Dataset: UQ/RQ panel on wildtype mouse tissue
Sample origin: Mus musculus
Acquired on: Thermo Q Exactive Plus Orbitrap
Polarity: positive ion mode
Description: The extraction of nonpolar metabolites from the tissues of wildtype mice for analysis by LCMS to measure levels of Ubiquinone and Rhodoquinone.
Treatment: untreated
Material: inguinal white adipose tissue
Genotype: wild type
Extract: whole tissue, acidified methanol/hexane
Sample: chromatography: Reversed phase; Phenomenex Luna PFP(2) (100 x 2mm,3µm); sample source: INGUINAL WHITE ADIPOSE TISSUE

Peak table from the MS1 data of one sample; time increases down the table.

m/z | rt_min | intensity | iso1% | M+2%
767.545 | 6.47 | 1.5e4 | - | -
787.585 | 6.49 | 2.7e4 | - | -
795.607 | 6.49 | 1.9e4 | - | -
842.698 | 6.50 | 3.9e4 | - | -
927.697 | 6.50 | 3.4e4 | - | -
611.583 | 6.50 | 2.7e4 | - | -
821.607 | 6.50 | 2.4e4 | - | -
969.726 | 6.50 | 2.3e4 | - | -
727.448 | 6.50 | 2.1e4 | - | -
901.666 | 6.50 | 2.0e4 | - | -
786.592 | 6.50 | 1.8e4 | - | -
729.539 | 6.50 | 1.5e4 | - | -
943.721 | 6.51 | 4.4e4 | - | -
801.597 | 6.51 | 3.4e4 | - | -
737.548 | 6.51 | 2.6e4 | - | -
859.683 | 6.51 | 2.5e4 | - | -
649.436 | 6.51 | 2.4e4 | - | -
853.723 | 6.51 | 2.1e4 | - | -
688.523 | 6.51 | 1.8e4 | - | -
814.644 | 6.51 | 1.7e4 | - | -
761.571 | 6.51 | 1.6e4 | - | -
958.717 | 6.51 | 1.6e4 | - | -
709.510 | 6.52 | 4.3e4 | 36 | -
959.712 | 6.52 | 2.0e4 | - | -
954.708 | 6.52 | 1.8e4 | - | -
626.402 | 6.52 | 1.6e4 | - | -
964.724 | 6.52 | 1.6e4 | - | -
951.709 | 6.53 | 3.6e4 | - | -
837.601 | 6.53 | 3.1e4 | - | -
942.726 | 6.53 | 3.1e4 | - | -
950.814 | 6.53 | 2.9e4 | 81 | 45
928.695 | 6.53 | 2.8e4 | - | -
948.714 | 6.53 | 2.8e4 | - | -
726.453 | 6.53 | 2.4e4 | - | -
759.566 | 6.53 | 2.3e4 | - | -
677.471 | 6.53 | 2.1e4 | - | -
853.615 | 6.53 | 2.1e4 | 61 | -
672.520 | 6.53 | 2.1e4 | - | -
812.611 | 6.53 | 1.7e4 | - | -
810.567 | 6.53 | 1.7e4 | - | -
